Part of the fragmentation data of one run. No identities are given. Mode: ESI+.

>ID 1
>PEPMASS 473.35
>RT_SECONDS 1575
Peak,M/Z,Relative intensity [%]
1,135.118,13
2,295.105,58
3,311.045,7
4,390.396,4
5,405.312,2
6,413.267,92
7,431.182,100
8,431.781,4
9,436.467,2
10,437.152,4
11,453.517,3
12,454.391,5
13,455.134,13
14,456.397,4
15,473.354,16

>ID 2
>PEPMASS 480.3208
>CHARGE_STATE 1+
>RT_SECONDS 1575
Peak,M/Z,Relative intensity [%]
1,149.824,10
2,156.881,23
3,199.841,12
4,252.165,15
5,259.320,18
6,286.992,25
7,292.993,13
8,302.280,17
9,317.149,62
10,318.261,59
11,321.312,9
12,333.302,14
13,339.121,12
14,352.910,13
15,367.196,81
16,368.274,30
17,369.168,71
18,370.244,15
19,377.142,12
20,395.264,33
21,403.099,13
22,415.068,11
23,417.177,12
24,419.370,75
25,419.939,13
26,423.370,31
27,428.349,12
28,435.230,43
29,436.840,16
30,439.059,10
31,449.244,10
32,451.400,19
33,452.412,14
34,461.972,100
35,463.044,77
36,477.887,13

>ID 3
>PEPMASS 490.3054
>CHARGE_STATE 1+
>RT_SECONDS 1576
Peak,M/Z,Relative intensity [%]
1,212.170,6
2,226.011,16
3,256.905,6
4,278.192,4
5,280.824,6
6,306.265,8
7,312.153,7
8,322.200,6
9,332.294,6
10,333.251,5
11,337.051,50
12,341.343,18
13,365.160,15
14,367.819,9
15,370.227,8
16,373.202,6
17,373.924,6
18,377.009,8
19,386.331,7
20,406.962,5
21,408.473,24
22,409.231,14
23,411.322,24
24,413.253,10
25,422.233,100
26,429.048,23
27,431.260,33
28,432.341,6
29,433.500,12
30,445.332,9
31,454.980,8
32,462.151,9
33,463.439,30
34,471.379,22
35,472.128,63
36,473.259,47

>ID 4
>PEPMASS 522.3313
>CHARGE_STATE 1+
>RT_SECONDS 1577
Peak,M/Z,Relative intensity [%]
1,197.229,23
2,200.983,36
3,219.038,19
4,223.089,16
5,256.250,5
6,290.000,3
7,294.250,3
8,334.167,36
9,347.209,6
10,348.411,23
11,353.285,6
12,354.376,92
13,355.372,11
14,361.306,11
15,402.346,36
16,403.440,51
17,410.296,8
18,425.830,19
19,435.080,19
20,437.507,25
21,439.299,13
22,448.277,13
23,449.086,21
24,463.721,55
25,471.498,23
26,473.417,13
27,474.325,16
28,476.887,38
29,485.833,3
30,494.168,70
31,495.178,20
32,503.219,100
33,504.298,39
34,505.041,24

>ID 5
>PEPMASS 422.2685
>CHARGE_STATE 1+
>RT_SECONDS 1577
Peak,M/Z,Relative intensity [%]
1,120.892,42
2,121.983,11
3,206.207,9
4,217.064,100
5,218.094,35
6,231.857,7
7,233.160,3
8,260.104,2
9,328.261,25
10,329.219,10
11,342.010,4
12,345.124,3
13,354.847,8
14,364.215,4
15,382.168,4
16,394.408,3
17,404.454,3
18,405.233,8
19,406.182,4

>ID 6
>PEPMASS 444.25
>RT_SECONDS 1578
Peak,M/Z,Relative intensity [%]
1,157.013,9
2,178.135,9
3,180.037,6
4,194.087,7
5,211.235,8
6,216.117,5
7,221.067,6
8,233.731,13
9,243.066,8
10,244.290,5
11,250.164,8
12,266.276,34
13,267.324,13
14,268.103,7
15,274.154,6
16,275.002,8
17,277.027,16
18,281.092,9
19,304.083,8
20,308.254,5
21,334.902,6
22,357.095,7
23,367.418,14
24,370.178,9
25,381.354,8
26,385.437,16
27,395.365,15
28,398.136,10
29,401.110,23
30,402.468,19
31,403.361,11
32,411.950,7
33,414.292,23
34,425.438,16
35,426.292,100
36,427.141,11

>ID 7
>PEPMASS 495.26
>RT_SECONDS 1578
Peak,M/Z,Relative intensity [%]
1,232.200,2
2,267.025,6
3,289.169,6
4,316.965,27
5,333.116,27
6,334.092,23
7,335.193,7
8,343.726,3
9,349.258,2
10,350.330,3
11,359.283,4
12,375.324,4
13,383.086,100
14,412.326,8
15,414.478,5
16,422.262,3
17,425.374,5
18,427.751,5
19,435.337,27
20,439.405,7
21,452.651,2
22,453.299,24
23,454.003,7
24,458.797,4
25,463.297,6
26,466.504,3
27,476.318,8
28,477.269,41
29,478.532,3

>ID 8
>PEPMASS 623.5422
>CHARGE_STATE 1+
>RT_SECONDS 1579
Peak,M/Z,Relative intensity [%]
1,271.259,8
2,302.228,14
3,307.160,15
4,310.118,11
5,334.696,8
6,343.153,11
7,389.044,15
8,440.224,21
9,443.222,17
10,456.330,22
11,470.149,9
12,503.367,9
13,517.286,20
14,519.440,32
15,522.831,35
16,527.788,10
17,529.422,7
18,537.271,25
19,542.506,18
20,549.272,10
21,554.980,25
22,559.463,21
23,561.993,9
24,563.268,100
25,565.460,24
26,566.074,7
27,567.091,25
28,577.027,22
29,577.836,11
30,579.399,15
31,580.134,7
32,587.594,11
33,596.373,8
34,605.209,67
35,606.345,66
36,607.251,10

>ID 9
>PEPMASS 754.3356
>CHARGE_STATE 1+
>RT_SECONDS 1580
Peak,M/Z,Relative intensity [%]
1,295.005,2
2,345.302,4
3,503.231,2
4,549.145,100
5,561.510,2
6,643.046,31
7,690.258,2
8,693.359,6
9,694.390,14

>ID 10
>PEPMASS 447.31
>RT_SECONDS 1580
Peak,M/Z,Relative intensity [%]
1,141.945,7
2,154.160,6
3,154.838,3
4,170.995,4
5,182.989,5
6,248.230,7
7,277.115,5
8,280.348,3
9,283.320,8
10,293.138,94
11,294.088,13
12,295.075,4
13,304.787,5
14,312.007,3
15,317.240,4
16,319.257,7
17,320.273,3
18,321.256,3
19,333.302,17
20,335.307,3
21,337.173,6
22,365.967,14
23,377.282,9
24,379.098,6
25,380.056,4
26,387.281,5
27,398.245,8
28,401.416,3
29,404.239,6
30,405.295,8
31,411.244,5
32,420.025,5
33,428.871,32
34,429.527,4
35,431.000,5
36,447.317,100

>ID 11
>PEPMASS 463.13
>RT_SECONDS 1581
Peak,M/Z,Relative intensity [%]
1,198.884,10
2,201.076,14
3,207.172,28
4,207.955,21
5,216.868,10
6,234.916,11
7,236.077,10
8,238.226,12
9,243.162,13
10,285.219,24
11,295.333,16
12,296.125,62
13,303.227,25
14,333.364,13
15,337.204,100
16,338.323,41
17,344.726,12
18,360.271,15
19,361.071,13
20,380.277,70
21,381.248,15
22,390.315,15
23,393.141,16
24,399.363,12
25,403.174,13
26,404.026,9
27,405.304,38
28,413.912,11
29,416.209,22
30,417.036,11
31,418.149,11
32,420.441,45
33,432.350,18
34,444.189,66
35,444.872,28
36,445.436,37

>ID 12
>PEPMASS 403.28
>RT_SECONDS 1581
Peak,M/Z,Relative intensity [%]
1,181.157,6
2,191.183,14
3,207.985,6
4,226.135,9
5,233.939,13
6,236.146,17
7,244.075,15
8,247.179,11
9,249.097,100
10,259.130,13
11,259.997,7
12,277.243,13
13,294.990,8
14,303.244,7
15,304.279,7
16,305.357,12
17,311.278,47
18,319.253,5
19,320.193,5
20,321.146,10
21,323.272,13
22,332.223,8
23,335.094,13
24,339.140,12
25,341.047,5
26,347.084,17
27,357.216,17
28,358.324,15
29,361.273,38
30,367.075,20
31,373.001,18
32,374.167,20
33,385.307,84
34,386.200,10
35,387.835,6
36,389.451,15

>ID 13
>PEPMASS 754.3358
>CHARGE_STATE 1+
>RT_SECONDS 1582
Peak,M/Z,Relative intensity [%]
1,493.042,4
2,494.280,3
3,549.169,35
4,550.151,100
5,643.188,5
6,644.029,31
7,695.334,4
8,736.631,3

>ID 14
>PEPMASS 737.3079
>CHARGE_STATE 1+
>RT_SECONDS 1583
Peak,M/Z,Relative intensity [%]
1,315.254,4
2,317.332,10
3,365.287,2
4,368.905,6
5,371.169,5
6,404.334,3
7,427.318,10
8,465.221,18
9,466.680,10
10,544.526,2
11,546.664,10
12,548.587,6
13,555.368,6
14,577.389,13
15,605.594,4
16,607.697,6
17,617.398,24
18,632.507,5
19,643.128,30
20,668.555,8
21,675.653,5
22,676.420,7
23,677.511,100
24,678.473,12
25,690.799,3
26,699.138,8
27,707.027,2
28,708.720,29
29,714.112,12
30,719.215,3
31,722.428,10

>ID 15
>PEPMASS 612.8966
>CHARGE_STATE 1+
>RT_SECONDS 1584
Peak,M/Z,Relative intensity [%]
1,233.216,3
2,244.148,2
3,319.056,3
4,358.994,3
5,360.928,2
6,374.930,2
7,418.297,3
8,423.011,4
9,434.067,4
10,435.947,2
11,451.040,5
12,457.010,6
13,459.004,24
14,461.057,16
15,479.354,5
16,493.205,3
17,494.801,9
18,497.035,3
19,510.077,2
20,532.834,6
21,538.997,4
22,539.838,3
23,540.909,11
24,544.095,3
25,552.415,4
26,562.814,3
27,567.386,3
28,569.324,8
29,570.224,3
30,571.080,4
31,574.798,38
32,575.366,6
33,576.787,100
34,580.978,2
35,594.327,20
36,595.248,11

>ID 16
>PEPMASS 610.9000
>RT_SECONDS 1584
Peak,M/Z,Relative intensity [%]
1,422.810,3
2,427.478,2
3,457.020,9
4,458.951,18
5,494.905,15
6,503.378,2
7,528.526,5
8,530.716,5
9,536.752,5
10,538.844,7
11,550.089,11
12,550.677,4
13,551.299,6
14,567.167,3
15,572.970,15
16,573.824,3
17,574.827,100
18,582.635,3
19,592.339,12
20,593.455,12

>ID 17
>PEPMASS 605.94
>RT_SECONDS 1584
Peak,M/Z,Relative intensity [%]
1,187.186,20
2,232.982,27
3,248.131,32
4,262.076,31
5,287.129,31
6,319.260,19
7,328.278,13
8,348.344,68
9,355.200,18
10,357.171,51
11,389.041,25
12,398.329,34
13,407.892,14
14,425.879,27
15,456.332,26
16,462.540,13
17,467.443,18
18,478.252,23
19,496.329,28
20,502.843,23
21,523.359,31
22,524.019,27
23,533.577,16
24,535.286,14
25,543.176,13
26,544.585,18
27,545.129,30
28,545.703,57
29,550.478,29
30,560.454,38
31,561.432,17
32,569.301,45
33,586.798,26
34,587.321,55
35,588.350,100
36,589.003,47

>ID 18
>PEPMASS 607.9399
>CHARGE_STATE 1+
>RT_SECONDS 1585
Peak,M/Z,Relative intensity [%]
1,253.115,10
2,272.785,20
3,323.218,8
4,324.206,5
5,376.447,6
6,380.158,7
7,390.699,5
8,411.472,15
9,424.203,6
10,441.040,5
11,448.672,5
12,468.763,7
13,470.221,10
14,487.548,9
15,488.661,6
16,492.486,18
17,496.207,6
18,507.321,19
19,520.129,13
20,524.309,13
21,525.291,10
22,527.535,8
23,531.422,7
24,540.276,17
25,547.209,100
26,547.728,16
27,548.393,59
28,549.226,13
29,561.457,5
30,566.840,8
31,571.200,14
32,572.572,8
33,589.306,47
34,590.179,13
35,590.916,73
36,599.334,11

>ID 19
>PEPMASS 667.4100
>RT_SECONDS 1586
Peak,M/Z,Relative intensity [%]
1,227.183,7
2,264.722,5
3,336.203,5
4,348.989,6
5,383.369,4
6,402.248,7
7,423.376,25
8,431.466,8
9,441.052,38
10,449.193,4
11,467.178,8
12,498.810,7
13,500.135,7
14,511.283,4
15,531.554,9
16,533.665,13
17,547.473,32
18,566.677,20
19,586.624,4
20,587.787,6
21,591.360,5
22,606.082,15
23,607.230,100
24,608.177,26
25,608.686,6
26,611.439,9
27,614.410,14
28,621.201,6
29,623.347,5
30,631.148,13
31,635.416,8
32,637.631,11
33,638.268,18
34,639.519,8
35,649.246,30
36,649.941,5

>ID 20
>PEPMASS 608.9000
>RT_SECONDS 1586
Peak,M/Z,Relative intensity [%]
1,176.978,2
2,283.257,3
3,292.283,2
4,309.312,2
5,318.805,3
6,325.159,2
7,341.184,3
8,381.053,6
9,414.136,2
10,414.843,2
11,421.036,9
12,437.474,2
13,447.311,5
14,457.050,35
15,458.050,3
16,464.892,4
17,466.213,3
18,472.350,5
19,477.142,3
20,489.311,4
21,492.948,16
22,526.290,6
23,536.675,12
24,545.230,3
25,548.162,4
26,549.377,44
27,550.587,4
28,553.553,5
29,563.215,4
30,564.450,2
31,565.497,3
32,572.832,100
33,581.546,4
34,590.302,4
35,591.168,12
36,591.800,2

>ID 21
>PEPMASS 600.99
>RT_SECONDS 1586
Peak,M/Z,Relative intensity [%]
1,238.225,25
2,299.254,7
3,301.900,8
4,317.260,9
5,333.256,7
6,375.288,28
7,376.372,9
8,380.237,10
9,401.017,14
10,406.200,12
11,413.332,8
12,431.860,22
13,437.203,19
14,459.272,11
15,462.330,12
16,476.316,11
17,485.552,10
18,491.114,7
19,494.558,25
20,513.148,9
21,518.746,9
22,521.491,20
23,532.310,10
24,535.650,11
25,539.244,13
26,541.270,21
27,541.919,12
28,542.580,14
29,545.948,10
30,556.788,8
31,563.243,7
32,566.074,20
33,582.014,20
34,582.578,23
35,583.388,100
36,584.371,27

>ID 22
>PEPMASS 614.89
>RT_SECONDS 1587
Peak,M/Z,Relative intensity [%]
1,238.079,5
2,257.092,5
3,271.214,5
4,360.986,13
5,371.306,4
6,371.969,4
7,387.351,5
8,398.277,6
9,407.094,6
10,419.185,10
11,445.017,5
12,448.249,4
13,458.835,25
14,460.910,14
15,462.977,7
16,479.320,5
17,493.508,6
18,497.199,16
19,499.122,5
20,510.584,5
21,514.398,4
22,526.262,11
23,531.096,4
24,532.411,7
25,534.826,14
26,538.732,12
27,540.774,9
28,547.057,6
29,555.386,4
30,568.987,6
31,572.242,7
32,576.777,71
33,578.710,100
34,586.255,12
35,596.381,27
36,597.262,21

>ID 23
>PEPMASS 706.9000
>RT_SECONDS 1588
Peak,M/Z,Relative intensity [%]
1,334.921,6
2,361.038,3
3,375.142,3
4,385.289,3
5,394.343,4
6,406.660,4
7,409.096,2
8,437.255,5
9,455.325,8
10,475.086,2
11,501.043,3
12,502.520,4
13,521.621,3
14,524.932,5
15,527.478,4
16,533.488,6
17,542.149,5
18,546.413,9
19,547.397,10
20,563.388,13
21,580.448,6
22,587.339,3
23,592.300,9
24,604.764,4
25,621.616,3
26,635.574,4
27,645.755,10
28,647.299,100
29,649.242,7
30,660.239,5
31,677.513,3
32,678.294,2
33,679.388,3
34,688.232,6
35,689.220,7
36,690.651,5

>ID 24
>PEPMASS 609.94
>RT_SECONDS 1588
Peak,M/Z,Relative intensity [%]
1,262.255,4
2,271.332,8
3,272.019,4
4,305.142,4
5,346.412,5
6,349.972,8
7,381.371,4
8,386.295,6
9,399.352,6
10,405.002,4
11,429.515,8
12,441.136,7
13,449.010,4
14,453.381,7
15,454.983,4
16,457.981,12
17,463.219,7
18,469.346,23
19,478.327,6
20,489.363,8
21,494.303,6
22,509.395,8
23,512.153,3
24,516.390,6
25,541.115,3
26,549.336,100
27,550.437,24
28,552.171,4
29,564.315,8
30,566.097,5
31,568.567,4
32,572.895,5
33,573.799,43
34,591.269,22
35,592.298,35
36,593.113,11

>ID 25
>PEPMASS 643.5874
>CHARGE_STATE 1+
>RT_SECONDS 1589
Peak,M/Z,Relative intensity [%]
1,291.316,11
2,295.090,13
3,304.304,13
4,311.285,8
5,347.121,10
6,401.338,11
7,407.280,7
8,438.869,12
9,458.114,7
10,471.115,9
11,484.298,16
12,487.208,9
13,501.015,14
14,506.075,10
15,514.254,9
16,514.844,26
17,518.626,9
18,527.173,42
19,536.941,7
20,543.426,23
21,546.396,12
22,549.270,26
23,551.818,9
24,560.195,12
25,581.213,16
26,583.599,50
27,585.377,18
28,587.361,10
29,588.303,19
30,599.457,9
31,605.138,13
32,607.336,58
33,607.838,20
34,608.585,8
35,625.324,100
36,626.271,78

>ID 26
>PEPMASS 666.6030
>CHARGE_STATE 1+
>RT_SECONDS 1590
Peak,M/Z,Relative intensity [%]
1,318.948,6
2,323.032,9
3,338.411,5
4,355.366,18
5,412.960,5
6,419.394,12
7,453.317,14
8,487.725,9
9,491.004,7
10,505.745,6
11,506.609,8
12,508.564,9
13,515.373,7
14,522.124,6
15,530.771,19
16,540.439,17
17,541.471,19
18,546.349,47
19,547.257,36
20,553.475,7
21,562.153,7
22,577.443,13
23,578.503,10
24,581.368,10
25,606.274,100
26,607.234,68
27,612.292,11
28,613.247,9
29,620.056,26
30,624.281,13
31,625.406,5
32,630.372,14
33,631.447,9
34,647.957,7
35,648.516,13
36,649.349,8

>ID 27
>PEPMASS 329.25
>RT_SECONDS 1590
Peak,M/Z,Relative intensity [%]
1,121.153,6
2,152.168,3
3,161.207,4
4,169.144,6
5,173.162,4
6,177.082,4
7,177.880,4
8,181.231,3
9,187.050,3
10,189.076,4
11,199.048,4
12,209.166,3
13,215.051,4
14,219.177,19
15,221.015,4
16,223.217,6
17,227.117,4
18,229.127,8
19,231.132,6
20,235.083,4
21,237.139,8
22,241.067,3
23,245.180,6
24,249.296,4
25,251.276,6
26,255.088,6
27,259.086,20
28,261.025,4
29,269.284,20
30,283.313,12
31,285.204,6
32,293.308,20
33,295.070,6
34,297.078,3
35,301.208,7
36,311.133,100

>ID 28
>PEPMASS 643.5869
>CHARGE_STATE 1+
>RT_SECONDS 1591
Peak,M/Z,Relative intensity [%]
1,232.074,25
2,289.327,68
3,297.962,39
4,317.885,25
5,328.925,20
6,366.711,34
7,375.284,27
8,384.472,46
9,389.057,30
10,401.120,21
11,445.328,35
12,462.233,21
13,477.198,24
14,487.460,46
15,503.366,20
16,506.679,29
17,507.315,24
18,508.720,50
19,509.919,40
20,518.986,24
21,525.568,24
22,544.403,26
23,545.451,23
24,563.058,24
25,565.309,24
26,575.084,29
27,576.076,46
28,580.352,29
29,585.559,30
30,599.317,65
31,602.626,21
32,603.482,22
33,626.024,100
34,626.670,43
35,627.470,88
36,628.445,22

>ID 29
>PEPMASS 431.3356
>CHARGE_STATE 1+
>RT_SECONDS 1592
Peak,M/Z,Relative intensity [%]
1,185.085,2
2,213.112,2
3,226.977,4
4,285.240,8
5,305.258,3
6,328.960,2
7,349.402,6
8,363.228,4
9,375.673,5
10,386.398,2
11,387.072,4
12,389.169,3
13,395.053,3
14,413.335,100
15,414.222,5
16,431.329,20

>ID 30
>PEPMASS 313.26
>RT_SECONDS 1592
Peak,M/Z,Relative intensity [%]
1,94.973,72
2,101.051,8
3,105.071,7
4,109.115,47
5,122.996,59
6,132.828,16
7,135.036,18
8,137.049,41
9,148.891,22
10,154.990,8
11,159.202,11
12,165.110,12
13,169.156,8
14,171.064,20
15,177.140,11
16,187.117,26
17,197.123,8
18,203.154,11
19,207.228,20
20,210.841,10
21,213.151,8
22,221.188,11
23,228.781,11
24,239.017,12
25,243.093,16
26,257.217,87
27,259.215,9
28,263.315,9
29,267.286,9
30,271.135,7
31,279.010,7
32,281.064,10
33,284.933,8
34,295.211,100
35,296.293,30
36,299.221,8

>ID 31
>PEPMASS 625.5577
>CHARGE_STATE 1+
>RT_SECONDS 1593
Peak,M/Z,Relative intensity [%]
1,311.169,11
2,329.360,4
3,341.246,4
4,351.385,13
5,363.212,5
6,368.348,3
7,369.335,30
8,373.203,100
9,388.994,4
10,390.909,43
11,411.348,3
12,414.222,14
13,431.011,3
14,448.253,4
15,465.062,4
16,471.323,4
17,473.063,5
18,476.005,7
19,488.876,6
20,510.585,3
21,512.262,3
22,522.160,3
23,551.478,78
24,556.352,3
25,563.449,7
26,567.439,3
27,568.897,42
28,581.434,8
29,583.161,3
30,584.349,3
31,597.829,8
32,598.346,3
33,606.643,14
34,607.430,18
35,608.438,6
36,609.152,4

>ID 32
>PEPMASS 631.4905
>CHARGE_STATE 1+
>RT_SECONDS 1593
Peak,M/Z,Relative intensity [%]
1,302.835,18
2,307.221,22
3,317.208,13
4,319.278,100
5,363.025,11
6,364.965,9
7,375.291,85
8,377.144,71
9,383.252,20
10,395.405,8
11,403.243,11
12,423.229,10
13,448.297,16
14,453.387,13
15,468.918,8
16,477.100,9
17,487.379,15
18,492.742,10
19,503.056,8
20,509.564,17
21,511.359,9
22,549.385,45
23,551.453,14
24,559.129,9
25,568.232,8
26,572.686,13
27,573.519,14
28,576.913,9
29,584.966,9
30,587.266,17
31,593.191,13
32,594.195,17
33,604.414,10
34,608.156,20
35,613.393,75
36,629.885,14

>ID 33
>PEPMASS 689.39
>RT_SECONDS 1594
Peak,M/Z,Relative intensity [%]
1,292.995,5
2,319.247,4
3,341.084,10
4,352.085,4
5,375.378,7
6,389.259,8
7,411.435,5
8,427.397,3
9,451.262,5
10,463.353,62
11,478.664,3
12,498.151,4
13,515.502,6
14,517.460,4
15,531.401,10
16,545.467,5
17,547.271,19
18,552.235,4
19,553.351,4
20,561.342,3
21,569.487,7
22,573.799,8
23,574.685,3
24,575.405,4
25,585.393,5
26,589.324,7
27,620.534,10
28,629.159,13
29,631.394,6
30,643.491,11
31,653.437,6
32,654.152,4
33,662.186,11
34,670.538,11
35,671.340,100
36,672.175,10

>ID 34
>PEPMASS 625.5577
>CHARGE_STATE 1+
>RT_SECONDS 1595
Peak,M/Z,Relative intensity [%]
1,226.085,7
2,227.195,7
3,255.026,7
4,312.263,7
5,313.130,15
6,324.307,8
7,351.057,9
8,352.181,38
9,369.306,84
10,370.273,50
11,373.362,44
12,374.168,43
13,391.081,8
14,402.882,8
15,412.409,7
16,420.782,9
17,462.220,16
18,476.323,13
19,489.978,7
20,491.276,8
21,520.416,7
22,551.530,86
23,552.115,22
24,552.653,100
25,558.744,10
26,561.333,7
27,566.299,21
28,569.023,61
29,569.951,49
30,570.525,15
31,590.013,7
32,591.431,30
33,607.840,12
34,608.370,19
35,608.982,38
36,609.670,9

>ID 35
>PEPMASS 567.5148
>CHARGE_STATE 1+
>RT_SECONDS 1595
Peak,M/Z,Relative intensity [%]
1,241.071,2
2,271.145,2
3,343.405,6
4,362.874,4
5,381.139,5
6,397.400,3
7,400.158,3
8,431.294,5
9,433.225,2
10,470.102,2
11,482.982,2
12,484.305,2
13,485.136,5
14,486.417,8
15,509.151,8
16,521.492,4
17,523.142,9
18,523.986,2
19,530.817,3
20,539.397,2
21,549.384,100
22,550.242,15

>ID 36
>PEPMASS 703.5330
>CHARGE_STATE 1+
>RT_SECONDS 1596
Peak,M/Z,Relative intensity [%]
1,319.271,8
2,372.676,8
3,373.308,12
4,386.266,6
5,391.404,25
6,425.318,9
7,433.372,4
8,448.435,7
9,451.327,4
10,500.237,6
11,509.336,5
12,511.248,5
13,517.211,24
14,530.005,10
15,538.967,9
16,541.296,6
17,553.074,12
18,566.815,24
19,568.104,7
20,575.008,9
21,605.375,11
22,611.251,4
23,617.452,5
24,623.972,10
25,628.958,13
26,629.567,52
27,643.149,6
28,645.314,7
29,647.523,15
30,657.205,4
31,658.143,10
32,660.356,30
33,661.527,21
34,667.244,6
35,685.347,100
36,703.531,14

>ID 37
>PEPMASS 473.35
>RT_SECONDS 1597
Peak,M/Z,Relative intensity [%]
1,135.001,4
2,217.005,2
3,255.057,3
4,295.245,23
5,353.343,8
6,375.673,3
7,389.433,3
8,390.473,3
9,393.264,3
10,399.070,3
11,405.119,2
12,413.250,82
13,429.348,2
14,430.717,19
15,431.270,100
16,454.185,2
17,454.828,3
18,455.351,20
19,456.351,3
20,473.344,20

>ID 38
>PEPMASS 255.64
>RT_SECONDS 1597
Peak,M/Z,Relative intensity [%]
1,87.968,46
2,106.997,2
3,108.960,5
4,111.128,3
5,126.985,2
6,129.972,10
7,156.094,5
8,157.193,4
9,163.105,6
10,169.036,3
11,173.075,9
12,173.941,5
13,176.994,3
14,178.223,3
15,181.007,7
16,185.039,5
17,193.931,7
18,197.043,3
19,198.789,5
20,204.013,2
21,208.092,3
22,209.122,4
23,213.218,6
24,214.219,11
25,215.020,7
26,216.108,3
27,219.226,20
28,235.062,43
29,237.110,100
30,238.157,12
31,239.247,3
32,240.080,8
33,246.721,2

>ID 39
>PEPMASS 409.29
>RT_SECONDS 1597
Peak,M/Z,Relative intensity [%]
1,148.174,12
2,151.147,6
3,161.073,4
4,187.056,4
5,195.203,8
6,230.208,29
7,231.061,20
8,232.155,6
9,233.178,7
10,240.094,5
11,247.146,12
12,273.039,8
13,281.151,100
14,283.197,6
15,285.070,4
16,289.235,4
17,297.250,59
18,298.228,6
19,317.163,7
20,339.270,7
21,341.160,22
22,345.267,5
23,349.129,12
24,351.990,4
25,353.120,65
26,363.224,16
27,364.014,5
28,366.127,11
29,367.162,73
30,368.370,5
31,373.232,10
32,379.460,15
33,390.340,15
34,391.093,55
35,392.465,7
36,395.301,6

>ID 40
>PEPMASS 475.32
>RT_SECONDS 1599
Peak,M/Z,Relative intensity [%]
1,182.074,3
2,206.992,3
3,215.081,5
4,259.903,6
5,295.074,7
6,296.100,13
7,297.260,5
8,329.237,4
9,346.329,4
10,358.669,11
11,362.103,5
12,363.195,6
13,377.077,6
14,387.466,4
15,392.341,5
16,394.199,6
17,414.233,71
18,415.253,23
19,428.815,6
20,431.261,8
21,432.183,54
22,433.358,26
23,435.363,5
24,446.374,6
25,456.361,10
26,457.268,100
27,458.298,36

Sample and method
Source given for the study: sea water
Instrument: TSQ Vantage (Thermo Scientific)
Run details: material: surface seawater; setting: coastal bay, surface water; method: reverse phase LC, TSQ Vantage SRM, ESI
Project: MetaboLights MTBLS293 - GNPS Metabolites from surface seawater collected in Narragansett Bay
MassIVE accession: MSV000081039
